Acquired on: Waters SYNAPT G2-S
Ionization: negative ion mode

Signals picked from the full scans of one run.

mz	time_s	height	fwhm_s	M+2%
408.0642	167	2.1e2	11	-
200.0563	167	1.9e2	31	-
522.1160	167	1.8e2	11	-
612.1479	169	5.8e2	7	-
270.0803	169	4.1e2	7	-
315.0828	169	3.9e2	9	-
144.0461	169	3.5e2	12	-
242.9425	169	3.3e2	12	-
649.0947	169	2.7e2	7	-
166.9091	169	1.4e2	12	-
251.0772	171	4.7e2	9	-
581.0677	171	4.1e2	11	-
655.0667	171	3.1e2	7	-
513.9627	171	2.5e2	10	-
657.1064	171	2.4e2	23	-
497.9894	171	2.2e2	7	-
431.1646	172	7.1e2	11	-
820.1467	172	3.9e2	7	-
455.1024	172	2.4e2	9	-
719.1846	172	2.1e2	9	-
485.0466	172	1.9e2	7	-
633.0862	174	7.1e2	9	-
245.0926	174	3.2e2	7	-
639.0503	174	3.0e2	11	-
306.0766	174	2.8e2	17	-
128.0350	174	2.7e2	12	-
552.1947	174	1.8e2	12	-
571.0578	175	5.8e2	9	-
551.0288	175	5.4e2	7	-
192.0522	175	4.2e2	17	-
138.0391	175	1.5e2	9	-
257.0774	176	6.9e2	9	-
529.0514	176	5.3e2	9	-
638.1668	176	4.6e2	9	-
541.0598	176	4.3e2	13	-
632.1557	176	4.1e2	12	-
524.1128	176	3.8e2	7	-
359.9828	176	2.9e2	17	-
92.0258	176	2.1e2	11	-
554.1371	176	2.1e2	11	-
263.9958	178	5.3e2	19	-
373.9966	178	4.6e2	12	-
436.0184	178	4.3e2	18	-
226.9868	178	3.0e2	28	-
528.1032	178	3.0e2	13	-
308.0223	178	2.9e2	14	-
261.9690	178	2.2e2	14	-
810.1386	178	1.5e2	12	-
311.0666	180	7.2e2	10	-
674.1645	180	7.1e2	12	-
481.0884	180	7.1e2	15	-
328.0437	180	6.3e2	10	-
243.0621	180	6.0e2	52	-
394.0674	180	5.3e2	20	-
467.1011	180	5.0e2	15	-
683.2638	180	4.8e2	8	-
650.2031	180	3.9e2	8	-
265.0026	180	3.9e2	12	-
179.0556	180	3.6e2	12	-
678.0925	180	3.3e2	14	-
221.0928	180	3.2e2	14	-
682.1250	180	3.1e2	14	-
272.0883	180	2.7e2	22	-
606.1026	180	2.2e2	14	-
383.0670	180	1.9e2	10	-
345.1416	183	6.8e2	10	-
419.0444	183	6.2e2	10	-
518.1843	183	5.4e2	17	-
300.0454	183	4.8e2	19	-
596.1498	183	4.4e2	8	-
497.0621	183	4.3e2	10	-
471.0875	183	4.1e2	10	-
684.1226	183	3.9e2	9	-
506.1857	183	3.1e2	15	-
409.0919	183	3.0e2	10	-
736.1346	183	2.9e2	13	-
742.1466	183	2.8e2	8	-
752.1090	183	2.5e2	8	-
758.1220	183	2.3e2	10	-
306.0012	183	2.2e2	15	-
315.0971	183	1.9e2	12	-
362.0150	185	5.1e2	15	-
249.0478	185	4.3e2	10	-
623.0794	185	4.0e2	12	-
290.0994	185	3.4e2	12	-
686.0928	185	2.8e2	18	-
388.1823	185	2.7e2	10	-
614.1363	185	1.9e2	12	-
220.0060	185	1.7e2	12	-
635.1224	185	1.3e2	18	-
795.1323	187	6.8e2	9	-
659.1622	187	4.0e2	18	-
395.0802	189	6.6e2	6	-
610.0562	189	6.2e2	12	-
332.1291	189	5.5e2	16	-
382.9925	189	4.3e2	9	-
215.1034	189	3.3e2	19	-
356.1577	189	2.9e2	16	-
311.1207	190	4.8e2	12	-
227.1027	190	4.6e2	9	-
